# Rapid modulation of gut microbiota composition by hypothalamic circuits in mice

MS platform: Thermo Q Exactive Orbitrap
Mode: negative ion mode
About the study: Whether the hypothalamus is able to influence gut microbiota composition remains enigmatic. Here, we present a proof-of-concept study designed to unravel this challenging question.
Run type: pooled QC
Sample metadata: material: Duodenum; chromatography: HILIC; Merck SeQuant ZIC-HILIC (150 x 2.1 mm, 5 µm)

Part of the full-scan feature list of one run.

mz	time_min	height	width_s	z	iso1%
389.2007	0.89	5.6e5	13	-	-
347.1867	0.89	3.6e5	13	-	-
325.2387	0.89	2.2e5	13	-	-
281.2486	0.89	2.2e5	13	-	-
283.2640	0.89	1.1e5	17	-	-
82.9724	0.95	5.8e5	23	-	-
391.1787	0.95	3.3e5	10	-	-
375.1851	0.95	3.1e5	10	-	-
377.1979	0.95	3.1e5	17	-	-
393.1930	0.95	2.9e5	13	-	-
375.2757	0.95	2.7e5	13	-	-
327.2183	0.95	1.9e5	17	-	-
363.1817	0.95	1.7e5	17	-	-
335.2240	0.95	1.4e5	23	-	-
365.1975	0.95	7.4e4	17	-	-
68.9958	1.01	8.0e5	13	-	-
349.2411	1.01	3.3e5	17	-	-
131.0726	1.01	3.3e5	17	-	-
187.0984	1.01	3.2e5	20	-	-
159.0673	1.01	2.0e5	20	-	-
395.2082	1.01	1.7e5	20	-	-
158.0832	1.01	1.4e5	20	-	-
79.9567	1.01	1.2e5	17	-	-
102.0206	1.01	9.6e4	53	-	-
79.9556	1.01	7.0e4	23	-	-
130.0522	1.01	6.6e4	66	-	-
277.1226	1.06	7.2e5	14	-	-
96.0099	1.06	3.8e5	13	-	-
166.0155	1.06	2.1e5	13	-	-
139.0048	1.06	1.3e5	20	-	-
323.1284	1.06	9.1e4	10	-	-
313.0994	1.12	3.6e5	17	-	-
315.0965	1.12	1.4e5	13	-	-
217.0657	1.12	9.4e4	10	-	-
144.0465	1.12	8.2e4	24	-	-
132.0501	1.12	7.2e4	17	-	-
82.9466	1.12	5.1e4	13	-	-
416.2651	1.12	4.9e4	20	-	-
127.0162	1.12	3.5e4	13	-	-
340.1186	1.17	7.1e5	17	-	-
121.0308	1.17	6.6e5	13	-	-
148.0450	1.17	4.0e5	10	-	-
138.0209	1.17	3.8e5	13	-	-
185.0828	1.17	2.5e5	17	-	-
331.1223	1.17	2.5e5	13	-	-
138.0321	1.17	1.1e5	49	-	-
129.0319	1.17	1.0e5	13	-	-
137.0005	1.17	9.6e4	20	-	-
136.0528	1.17	7.7e4	17	-	-
153.0317	1.17	7.1e4	13	-	-
140.0114	1.17	6.7e4	23	-	-
163.0262	1.17	6.2e4	20	-	-
107.9951	1.17	4.2e4	13	-	-
133.9931	1.17	3.3e4	13	-	-
127.9405	1.17	2.6e4	13	-	-
141.9249	1.23	6.9e5	13	-	-
221.0129	1.23	4.6e5	13	-	-
281.0988	1.23	3.9e5	17	-	-
271.2275	1.23	3.6e5	13	-	-
159.1037	1.23	3.0e5	17	-	-
121.0057	1.23	2.9e5	13	-	-
441.2412	1.23	2.7e5	16	-	-
315.1272	1.23	2.4e5	20	-	-
140.9874	1.23	2.0e5	13	-	-
383.3535	1.23	1.8e5	10	-	-
118.0173	1.23	1.5e5	17	-	-
109.0420	1.23	1.2e5	20	-	-
267.1599	1.23	1.1e5	10	-	-
233.1550	1.23	9.1e4	13	-	-
69.0095	1.23	6.2e4	23	-	-
110.9771	1.23	6.2e4	13	-	-
88.0046	1.23	3.6e4	13	-	-
218.9656	1.28	7.1e5	20	-	-
101.0255	1.28	2.8e5	10	-	-
227.1293	1.28	2.3e5	17	-	-
126.9304	1.28	1.2e5	10	-	-
517.2820	1.28	1.2e5	23	-	-
256.0770	1.28	3.5e4	17	-	-
143.0361	1.34	7.6e5	13	-	-
285.1705	1.34	5.4e5	16	-	-
127.0414	1.34	5.0e5	13	-	-
201.1138	1.34	4.8e5	13	-	-
137.0256	1.34	4.7e5	13	-	-
134.0009	1.34	4.5e5	16	-	-
239.1290	1.34	3.7e5	13	-	-
377.1576	1.34	3.5e5	17	-	-
387.2389	1.34	3.1e5	13	-	-
199.0984	1.34	2.6e5	20	-	-
211.0981	1.34	2.5e5	13	-	-
145.0882	1.34	2.4e5	10	-	-
185.1191	1.34	2.2e5	13	-	-
227.0930	1.34	1.7e5	20	-	-
79.9571	1.34	1.6e5	20	-	-
191.0105	1.34	1.5e5	23	-	-
365.1971	1.34	8.5e4	20	-	-
100.0049	1.34	7.0e4	23	-	-
168.9823	1.34	5.2e4	13	-	-
353.2336	1.34	4.7e4	13	-	-
375.2754	1.39	7.5e5	13	-	-
144.9247	1.39	6.2e5	16	-	-
